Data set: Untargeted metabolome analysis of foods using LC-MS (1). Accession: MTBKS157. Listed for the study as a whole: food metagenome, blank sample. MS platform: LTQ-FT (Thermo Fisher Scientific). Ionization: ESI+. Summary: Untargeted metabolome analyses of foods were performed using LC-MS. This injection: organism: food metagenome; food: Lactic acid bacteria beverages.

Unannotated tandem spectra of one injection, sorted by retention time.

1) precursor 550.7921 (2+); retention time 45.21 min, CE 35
594.396:100 871.472:68 507.271:61 230.122:18 604.364:17 838.450:16 497.419:10 479.121:9 609.417:9 245.136:5

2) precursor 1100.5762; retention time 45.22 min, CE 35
594.367:100 838.489:93 1083.580:65 871.464:53 839.457:45 1084.611:44 872.488:34 595.471:29 577.343:12 365.207:10

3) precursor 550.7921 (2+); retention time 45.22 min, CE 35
594.388:100 871.487:76 507.243:75 872.458:25 595.428:24 230.198:21 838.452:16 604.321:16 508.230:13 497.328:11

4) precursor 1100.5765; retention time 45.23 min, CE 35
594.390:100 838.499:99 1083.562:69 871.447:63 839.467:47 1084.624:38 872.545:30 595.390:27 821.487:13 577.370:11

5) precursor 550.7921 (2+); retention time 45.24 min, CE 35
594.384:100 871.425:85 507.213:72 872.536:30 595.337:22 230.190:22 838.463:21 604.358:20 497.315:14 508.227:12

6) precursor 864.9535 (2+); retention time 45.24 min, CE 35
1001.525:100 728.357:58 838.559:34 891.561:23 710.399:15 1499.865:15 1135.477:7 1040.081:6 851.948:6 711.506:5

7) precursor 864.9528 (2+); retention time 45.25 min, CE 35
682.337:100 915.807:80 1241.319:74 818.958:68 1001.720:61 656.245:55 1050.281:54 1027.948:52 782.854:49 934.893:49

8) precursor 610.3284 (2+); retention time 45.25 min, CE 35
544.857:100 975.526:20 488.321:15 535.901:10 601.388:10 828.563:6 757.501:6 592.412:5 530.899:4 629.476:4

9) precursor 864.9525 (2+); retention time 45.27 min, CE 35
1001.586:100 728.318:83 838.477:36 891.407:32 1499.794:16 710.345:15 711.389:10 1021.891:8 855.884:7 1135.565:6

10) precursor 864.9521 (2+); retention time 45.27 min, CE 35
966.193:100 683.518:97 1484.744:95 728.676:86 835.577:81 1072.596:74 1668.969:58 832.093:52 807.204:48 1001.545:41

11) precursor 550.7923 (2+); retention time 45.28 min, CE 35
594.378:100 871.466:79 507.223:70 872.529:25 230.072:24 595.466:18 838.541:17 508.319:16 604.339:14 497.328:10

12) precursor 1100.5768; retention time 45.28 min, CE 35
839.533:100 872.500:81 1084.617:77 595.365:71 594.404:56 1085.593:51 838.665:46 840.530:36 873.494:27 1083.934:22

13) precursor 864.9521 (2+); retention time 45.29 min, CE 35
1002.551:100 1001.572:94 728.370:87 729.453:55 838.398:40 839.477:40 1500.658:36 1022.242:33 891.517:33 1033.937:25

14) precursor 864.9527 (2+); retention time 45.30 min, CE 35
1001.534:100 728.454:53 891.457:29 838.451:26 1499.635:15 710.346:13 711.417:10 1135.420:5 594.373:5 1002.536:4

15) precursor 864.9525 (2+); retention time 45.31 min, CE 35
805.877:100 788.436:93 603.616:75 1063.070:73 1045.824:63 958.788:62 1174.043:62 816.816:61 703.236:54 1348.903:49

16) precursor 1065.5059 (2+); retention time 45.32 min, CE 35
951.710:100 1715.790:55 1919.795:27 1716.869:25 963.497:12 1974.941:12 1966.970:11 1974.271:11 415.326:10 942.616:10

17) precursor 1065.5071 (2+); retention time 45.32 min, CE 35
1961.588:100 951.464:83 1715.783:75 1994.129:29 1935.082:26 1993.039:22 1047.412:21 1990.562:17 1981.310:16 1983.177:13

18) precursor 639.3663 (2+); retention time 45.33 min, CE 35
580.975:100 524.356:20 1047.622:19 567.013:17 837.481:14 441.274:8 630.341:4 1048.673:4 616.395:4 571.929:3

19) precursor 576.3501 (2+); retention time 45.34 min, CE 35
517.999:100 921.624:19 504.022:15 711.441:15 461.329:11 441.376:7 922.646:7 461.990:4 567.380:4 712.496:4

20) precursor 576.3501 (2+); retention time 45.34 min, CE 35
518.045:100 921.559:18 504.123:15 461.561:15 711.481:12 567.581:10 922.609:8 441.361:5 712.586:5 518.931:4

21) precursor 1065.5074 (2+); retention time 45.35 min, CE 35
951.693:100 1715.795:60 1716.786:26 963.774:21 1993.295:13 415.303:10 1940.601:9 954.712:8 1480.756:8 1690.913:8

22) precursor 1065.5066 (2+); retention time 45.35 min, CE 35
951.493:100 1715.900:77 1998.697:24 1936.385:21 963.446:20 1963.934:16 1988.142:13 1480.771:12 1968.164:11 942.432:11

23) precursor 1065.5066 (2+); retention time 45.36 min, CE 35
951.916:100 1716.802:45 1715.812:25 952.633:18 964.116:14 415.345:12 1951.141:11 1717.884:11 1964.473:11 943.353:8

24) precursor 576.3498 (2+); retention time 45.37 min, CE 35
517.985:100 921.611:21 504.034:18 461.487:14 711.518:12 922.592:6 441.327:6 567.542:5 712.565:4

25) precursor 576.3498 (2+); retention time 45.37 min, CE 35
518.062:100 921.593:18 504.088:17 711.465:13 461.536:12 922.633:12 567.537:7 441.305:5 712.504:4 519.031:3

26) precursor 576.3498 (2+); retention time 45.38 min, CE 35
518.084:100 921.611:15 461.453:12 504.167:12 711.492:11 519.025:11 922.607:9 441.321:6 567.355:5 712.503:4

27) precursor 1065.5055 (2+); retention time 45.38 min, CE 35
951.769:100 1715.788:51 1989.361:37 1716.757:28 963.697:14 415.313:8 1962.297:7 954.482:7 1480.742:6 846.175:6

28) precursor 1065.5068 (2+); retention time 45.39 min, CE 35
951.498:100 1715.774:80 1961.415:61 1988.724:30 963.495:19 954.510:14 1944.200:14 1838.202:14 1207.492:12 1480.773:10

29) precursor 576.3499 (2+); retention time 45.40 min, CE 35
517.977:100 921.616:23 711.488:16 461.494:14 503.894:13 567.488:7 441.274:6 922.663:6 712.532:4 504.515:3

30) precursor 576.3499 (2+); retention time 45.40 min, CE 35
517.869:100 518.472:56 921.582:29 504.111:22 711.477:21 461.478:20 567.590:14 922.624:13 441.347:9 712.488:6
